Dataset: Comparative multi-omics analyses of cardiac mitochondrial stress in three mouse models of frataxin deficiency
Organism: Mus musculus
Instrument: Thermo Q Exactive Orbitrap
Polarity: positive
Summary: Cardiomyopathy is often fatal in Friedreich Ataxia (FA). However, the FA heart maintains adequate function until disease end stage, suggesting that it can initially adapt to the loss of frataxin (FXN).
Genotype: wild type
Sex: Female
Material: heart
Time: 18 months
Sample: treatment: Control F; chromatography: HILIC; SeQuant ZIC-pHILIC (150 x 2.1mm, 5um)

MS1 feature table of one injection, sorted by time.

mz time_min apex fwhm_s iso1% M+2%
247.067 7.77 3.7e4 6 - -
252.180 7.77 3.5e4 23 - -
232.154 7.77 3.3e4 37 - -
236.149 7.77 3.3e4 8 - -
486.129 7.77 3.2e4 6 - -
104.053 7.80 2.6e5 15 - -
289.053 7.80 2.0e5 15 - -
232.049 7.80 1.5e5 15 - -
249.061 7.80 1.2e5 18 - -
159.092 7.80 1.0e5 15 - -
194.022 7.80 1.0e5 15 - -
392.095 7.80 9.4e4 11 - -
180.102 7.80 9.2e4 30 - -
274.089 7.80 7.2e4 11 - -
337.056 7.80 5.9e4 10 - -
359.038 7.80 5.1e4 11 - -
366.073 7.80 4.1e4 20 - -
367.030 7.80 4.1e4 6 - -
175.119 7.80 3.5e4 14 - -
208.133 7.80 3.2e4 39 - -
325.097 7.80 3.2e4 15 - -
270.058 7.82 1.6e5 15 - -
311.035 7.82 1.5e5 15 - -
151.058 7.82 7.2e4 11 - -
304.070 7.82 6.8e4 19 - -
158.118 7.82 6.1e4 77 - -
287.087 7.82 5.8e4 16 - -
300.033 7.82 4.6e4 16 - -
314.009 7.82 4.5e4 11 - -
126.091 7.82 4.3e4 56 - -
229.136 7.82 4.2e4 16 - -
273.075 7.82 4.2e4 13 - -
153.090 7.82 3.4e4 49 - -
367.143 7.82 3.4e4 6 - -
151.050 7.82 3.3e4 35 - -
138.091 7.84 1.5e5 30 - -
230.140 7.84 1.1e5 76 - -
150.065 7.84 6.6e4 15 - -
202.015 7.84 6.0e4 14 - -
254.031 7.86 9.1e4 15 - -
270.008 7.86 6.3e4 18 - -
188.092 7.86 3.2e4 28 - -
103.123 7.88 1.9e5 27 - -
352.011 7.88 4.5e4 15 - -
83.063 7.88 3.2e4 9 - -
174.149 7.88 3.1e4 17 - -
181.036 7.90 7.0e4 39 - -
174.039 7.90 3.9e4 9 - -
150.066 7.90 3.9e4 9 - -
172.119 7.92 4.0e4 40 - -
188.128 7.94 9.8e4 36 - -
140.071 7.94 4.3e4 14 - -
203.103 7.94 3.5e4 14 - -
272.197 7.96 5.2e4 10 - -
327.018 7.96 4.9e4 21 - -
175.108 7.96 4.4e4 65 - -
201.052 7.96 4.3e4 10 - -
132.138 7.96 4.0e4 21 - -
371.007 7.96 3.2e4 20 - -
369.028 7.98 8.3e4 25 - -
191.081 7.98 6.3e4 17 - -
194.085 7.98 6.2e4 73 - -
168.066 7.98 5.8e4 87 - -
192.077 7.98 4.4e4 16 - -
195.011 7.98 4.1e4 21 - -
207.159 7.98 3.8e4 79 - -
266.006 7.98 3.2e4 21 - -
282.120 8.01 2.8e5 20 14 -
129.102 8.01 1.8e5 41 - -
166.072 8.01 3.7e4 14 - -
167.055 8.01 3.1e4 19 - -
244.111 8.03 2.9e5 14 11 -
200.122 8.03 1.3e5 15 - -
328.001 8.03 5.8e4 23 - -
283.096 8.03 5.5e4 14 - -
368.978 8.03 5.3e4 23 - -
358.012 8.03 4.5e4 15 - -
134.071 8.03 4.3e4 86 - -
353.001 8.03 3.7e4 26 - -
197.960 8.03 3.6e4 26 - -
122.547 8.05 1.2e5 6 - -
103.087 8.05 8.4e4 63 - -
102.034 8.05 3.6e4 9 - -
357.250 8.05 3.1e4 14 - -
193.118 8.07 3.3e5 16 - -
160.133 8.07 2.1e5 17 - -
134.081 8.07 1.8e5 89 - -
230.033 8.07 8.4e4 21 - -
330.060 8.07 7.1e4 14 - -
164.071 8.07 6.3e4 94 - -
150.077 8.07 6.0e4 46 - -
339.133 8.07 5.6e4 15 - -
378.133 8.07 5.5e4 11 - -
198.124 8.07 4.4e4 12 - -
282.026 8.07 3.9e4 17 - -
141.048 8.07 3.8e4 12 - -
178.035 8.07 3.2e4 25 - -
156.066 8.07 3.1e4 9 - -
252.016 8.09 2.6e5 22 - -
277.014 8.09 6.2e4 18 - -
75.100 8.09 5.3e4 57 - -
305.163 8.09 3.1e4 10 - -
135.003 8.11 1.4e5 23 - -
292.992 8.11 1.3e5 21 - -
398.989 8.11 7.0e4 20 - -
323.003 8.11 5.4e4 18 - -
238.987 8.11 5.0e4 25 - -
224.128 8.11 3.4e4 12 - -
162.076 8.11 3.3e4 27 - -
383.011 8.13 7.7e4 18 - -
353.051 8.13 5.8e4 21 - -
239.139 8.13 4.8e4 44 - -
228.090 8.13 4.1e4 11 - -
234.133 8.13 3.4e4 23 - -
236.038 8.15 1.7e5 25 - -
111.092 8.15 5.4e4 88 - -
311.040 8.15 4.5e4 20 - -
307.025 8.15 4.3e4 16 - -
211.039 8.17 6.5e4 21 - -
148.060 8.17 4.1e4 36 - -
141.102 8.17 4.0e4 68 - -
208.154 8.17 3.6e4 54 - -
182.118 8.19 2.1e5 43 - -
155.081 8.19 1.0e5 44 - -
252.065 8.19 7.9e4 21 - -
172.133 8.19 7.8e4 44 - -
217.118 8.19 7.0e4 15 - -
217.107 8.19 4.2e4 52 - -
235.039 8.19 3.8e4 22 - -
170.118 8.19 3.5e4 68 - -
238.036 8.19 3.1e4 12 - -
194.118 8.21 4.4e5 32 - -
187.108 8.21 1.9e5 15 - -
131.082 8.21 1.5e5 92 - -
212.128 8.21 9.1e4 33 - -
129.139 8.21 6.9e4 53 - -
112.087 8.21 3.8e4 57 - -
141.139 8.21 3.2e4 36 - -
94.065 8.23 3.3e5 21 - -
171.076 8.23 1.5e5 12 - -
174.076 8.23 3.9e4 76 - -
130.050 8.25 2.3e5 17 - -
216.123 8.25 2.1e5 13 - -
228.028 8.25 5.0e4 13 - -
263.037 8.25 3.1e4 6 - -
192.123 8.27 2.7e5 13 - -
265.059 8.27 1.7e5 13 - -
246.095 8.27 1.5e5 11 - -
144.982 8.27 1.1e5 83 - -
257.074 8.27 9.4e4 17 - -
249.082 8.27 8.9e4 11 - -
172.097 8.27 8.4e4 97 - -
219.134 8.27 6.2e4 17 - -
216.227 8.27 5.5e4 54 - -
304.063 8.27 5.3e4 15 - -
189.073 8.29 3.2e5 10 - -
215.139 8.29 2.1e5 15 - -
279.063 8.29 1.5e5 15 - -
206.046 8.29 1.5e5 15 - -
147.169 8.29 6.0e4 58 - -
287.041 8.29 4.1e4 11 - -
147.113 8.29 3.7e4 41 - -
126.128 8.29 3.3e4 24 - -
167.090 8.29 3.2e4 15 - -
263.085 8.31 1.0e5 15 - -
118.091 8.31 1.0e5 15 - -
118.083 8.31 8.6e4 12 - -
168.077 8.31 6.9e4 21 - -
128.082 8.31 4.4e4 47 - -
227.223 8.33 4.5e5 71 - -
257.081 8.33 2.0e5 12 - -
241.103 8.33 1.7e5 15 - -
301.106 8.33 1.1e5 12 - -
119.083 8.33 6.2e4 13 - -
147.077 8.33 5.6e4 39 - -
320.040 8.33 5.4e4 13 - -
294.206 8.33 4.2e4 89 - -
301.143 8.33 3.9e4 6 - -
119.016 8.33 3.3e4 7 - -
215.223 8.35 4.1e5 60 - -
203.223 8.35 1.5e5 56 - -
190.107 8.35 9.6e4 66 - -
162.050 8.35 7.9e4 11 - -
213.123 8.35 6.0e4 56 - -
153.102 8.35 5.3e4 76 - -
136.039 8.35 4.1e4 38 - -
123.079 8.35 3.4e4 7 - -
159.113 8.37 2.3e5 28 - -
234.077 8.37 2.3e5 16 - -
116.066 8.37 1.9e5 10 - -
277.089 8.37 1.7e5 11 - -
104.992 8.37 1.5e5 35 - -
186.087 8.37 1.5e5 10 - -
192.074 8.37 1.4e5 11 - -
116.074 8.37 1.3e5 12 - -
312.123 8.37 9.3e4 9 - -
146.980 8.37 5.5e4 76 - -
250.051 8.37 5.0e4 9 - -
286.033 8.37 4.7e4 7 - -
331.117 8.37 4.3e4 5 - -
176.165 8.37 4.0e4 10 - -
152.071 8.39 1.6e5 56 - -
201.123 8.39 6.2e4 57 - -
100.039 8.39 4.8e4 73 - -
242.152 8.39 4.6e4 15 - -
175.119 8.39 4.1e4 15 - -
334.105 8.39 3.1e4 9 - -
174.149 8.41 3.2e5 12 - -
70.065 8.41 2.9e5 13 - -
239.087 8.41 2.0e5 12 - -
157.097 8.41 1.3e5 20 - -
198.087 8.41 7.8e4 12 - -
132.077 8.41 4.5e4 45 - -
183.033 8.41 3.9e4 42 - -
199.108 8.41 3.8e4 82 - -
274.089 8.41 3.7e4 10 - -
263.136 8.41 3.6e4 6 - -
222.066 8.41 3.5e4 12 - -
322.055 8.43 1.9e5 11 - -
214.039 8.43 1.3e5 12 - -
104.103 8.43 1.1e5 5 - -
274.059 8.43 4.6e4 11 - -
179.054 8.43 4.3e4 79 - -
200.997 8.43 3.6e4 7 - -
296.041 8.43 3.3e4 7 - -
219.098 8.45 1.4e5 11 - -
277.047 8.45 1.0e5 15 - -
241.079 8.45 6.9e4 9 - -
164.092 8.45 6.2e4 17 - -
299.066 8.45 5.0e4 9 - -
347.107 8.45 4.9e4 10 - -
104.101 8.45 4.7e4 11 - -
332.076 8.45 3.7e4 6 - -
291.069 8.45 3.2e4 22 - -
258.040 8.47 1.5e5 11 - -
261.069 8.47 6.9e4 12 - -
181.037 8.47 6.2e4 42 - -
157.061 8.47 5.6e4 11 - -
139.998 8.47 4.3e4 46 - -
392.148 8.47 3.9e4 10 - -
105.113 8.49 7.8e4 15 - -
104.113 8.49 6.4e4 13 - -
231.170 8.49 5.3e4 12 - -
153.139 8.49 4.9e4 93 - -
210.112 8.49 4.5e4 68 - -
106.114 8.49 4.3e4 15 - -
252.180 8.49 3.8e4 53 - -
161.092 8.49 3.7e4 13 - -
126.091 8.49 3.6e4 16 - -
179.081 8.49 3.5e4 15 - -
104.112 8.51 9.4e4 12 - -
98.975 8.51 8.5e4 82 - -
107.070 8.51 5.5e4 39 - -
113.035 8.51 5.2e4 7 - -
115.050 8.51 5.0e4 78 - -
148.114 8.51 4.7e4 13 - -
165.066 8.51 4.2e4 67 - -
196.118 8.51 3.4e4 11 - -
166.051 8.54 3.5e5 39 - -
242.053 8.54 1.7e5 85 - -
229.177 8.54 1.1e5 11 - -
147.047 8.54 6.2e4 10 - -
267.137 8.54 5.5e4 17 - -
243.183 8.54 4.0e4 5 - -
208.075 8.56 2.6e5 91 11 -
105.104 8.56 1.3e5 16 - -
213.160 8.56 1.2e5 102 - -
164.067 8.56 8.5e4 43 - -
210.170 8.56 5.6e4 81 - -
235.066 8.56 5.5e4 15 - -
267.110 8.56 5.4e4 13 - -
292.070 8.56 5.1e4 12 - -
198.209 8.56 4.9e4 13 - -
226.033 8.56 4.5e4 22 - -
172.112 8.56 3.3e4 7 - -
293.196 8.56 3.2e4 16 - -
141.066 8.58 1.8e5 15 - -
249.108 8.58 1.0e5 11 - -
270.202 8.58 9.2e4 10 - -
240.066 8.58 7.6e4 97 - -
164.074 8.58 7.3e4 15 - -
295.045 8.58 6.3e4 12 - -
260.044 8.58 4.7e4 55 - -
234.133 8.58 3.3e4 13 - -
325.019 8.58 3.1e4 16 - -
142.086 8.60 1.6e5 17 - -
224.088 8.60 9.4e4 18 - -
215.158 8.60 7.0e4 42 - -
263.031 8.60 6.6e4 24 - -
368.149 8.60 5.6e4 7 - -
245.043 8.60 5.5e4 38 - -
133.076 8.60 5.0e4 57 - -
313.045 8.60 4.5e4 6 - -
196.035 8.60 4.4e4 37 - -
203.103 8.60 3.8e4 24 - -
340.021 8.60 3.5e4 9 - -
199.039 8.62 3.5e5 42 - -
332.254 8.62 2.9e5 17 18 -
323.040 8.62 1.6e5 23 - -
226.048 8.62 1.5e5 43 - -
297.007 8.62 1.4e5 23 - -
161.071 8.62 8.3e4 9 - -
223.052 8.62 7.5e4 34 - -
269.044 8.62 7.1e4 11 - -
122.547 8.62 7.1e4 12 - -
119.060 8.62 6.2e4 83 - -
218.033 8.62 5.9e4 32 - -
294.001 8.62 4.8e4 10 - -
140.071 8.62 4.5e4 29 - -
167.055 8.62 4.3e4 9 - -
309.957 8.62 3.9e4 16 - -
282.014 8.62 3.8e4 11 - -
178.123 8.62 3.7e4 7 - -
611.185 8.62 3.5e4 58 - -
229.139 8.64 3.4e5 15 - -
184.003 8.64 2.4e5 21 - -
229.173 8.64 2.2e5 11 - -
154.005 8.64 2.2e5 53 - -
185.021 8.64 2.2e5 151 - -
104.110 8.64 1.8e5 13 - -
207.078 8.64 1.7e5 124 - -
190.144 8.64 1.2e5 11 - -
266.006 8.64 1.0e5 23 - -
158.012 8.64 8.3e4 38 - -
83.062 8.64 7.9e4 10 - -
382.968 8.64 6.8e4 10 - -
166.098 8.64 5.9e4 102 - -
310.071 8.64 4.1e4 7 - -
212.986 8.64 3.5e4 9 - -
209.052 8.66 1.7e5 20 - -
206.028 8.66 1.6e5 31 - -
239.019 8.66 1.4e5 20 - -
143.082 8.66 1.3e5 49 - -
72.081 8.66 8.7e4 7 - -
341.992 8.66 7.9e4 9 - -
237.169 8.66 6.5e4 80 - -
229.191 8.66 6.2e4 9 - -
201.027 8.66 5.4e4 38 - -
168.025 8.66 4.8e4 16 - -
224.051 8.66 4.6e4 35 - -
342.976 8.66 3.4e4 12 - -
241.962 8.66 3.1e4 13 - -
339.018 8.68 2.7e5 21 - -
183.062 8.68 1.8e5 50 - -
281.030 8.68 1.6e5 18 - -
184.045 8.68 1.4e5 40 - -
224.979 8.68 1.2e5 10 - -
297.991 8.68 1.2e5 21 - -
247.004 8.68 1.1e5 16 - -
379.994 8.68 1.0e5 17 - -
229.133 8.68 9.9e4 15 - -
182.026 8.68 8.7e4 45 - -
254.996 8.68 8.5e4 17 - -
197.059 8.68 8.3e4 9 - -
146.019 8.68 7.9e4 33 - -
229.180 8.68 7.2e4 13 - -
147.055 8.68 6.6e4 11 - -
268.980 8.68 6.5e4 18 - -
265.956 8.68 6.3e4 21 - -
238.987 8.68 5.4e4 10 - -
242.115 8.68 5.4e4 10 - -
229.184 8.68 4.9e4 10 - -
304.008 8.68 4.9e4 13 - -
369.213 8.68 4.9e4 24 - -
457.301 8.68 4.5e4 11 - -
163.050 8.68 4.4e4 92 - -
145.134 8.68 4.3e4 11 - -
102.034 8.68 4.2e4 18 - -
178.050 8.68 4.0e4 35 - -
189.123 8.70 1.1e5 13 - -
322.006 8.70 7.3e4 5 - -
148.993 8.70 7.0e4 29 - -
340.997 8.70 6.8e4 12 - -
338.967 8.70 6.4e4 11 - -
143.118 8.70 6.0e4 87 - -
191.128 8.70 4.8e4 7 - -
308.279 8.70 3.8e4 9 - -
124.024 8.72 1.2e5 102 - -
226.073 8.72 8.9e4 31 - -
388.280 8.74 1.3e5 7 - -
162.166 8.74 1.1e5 12 - -
112.039 8.74 7.8e4 82 - -
364.016 8.74 6.8e4 18 - -
126.022 8.74 6.3e4 34 - -
182.048 8.74 5.7e4 11 - -
180.066 8.74 5.4e4 11 - -
225.196 8.74 5.4e4 11 - -
145.097 8.74 5.3e4 102 - -
85.028 8.74 5.2e4 11 - -
390.260 8.76 1.6e5 9 - -
103.039 8.76 1.6e5 9 - -
151.087 8.76 9.9e4 89 - -
128.953 8.76 8.0e4 13 - -
156.077 8.76 6.5e4 6 - -
107.967 8.78 1.5e5 29 - -
227.070 8.78 8.9e4 35 - -
183.024 8.78 7.9e4 51 - -
162.614 8.78 7.7e4 7 - -
144.065 8.80 2.2e5 10 - -
308.001 8.80 8.7e4 5 - -
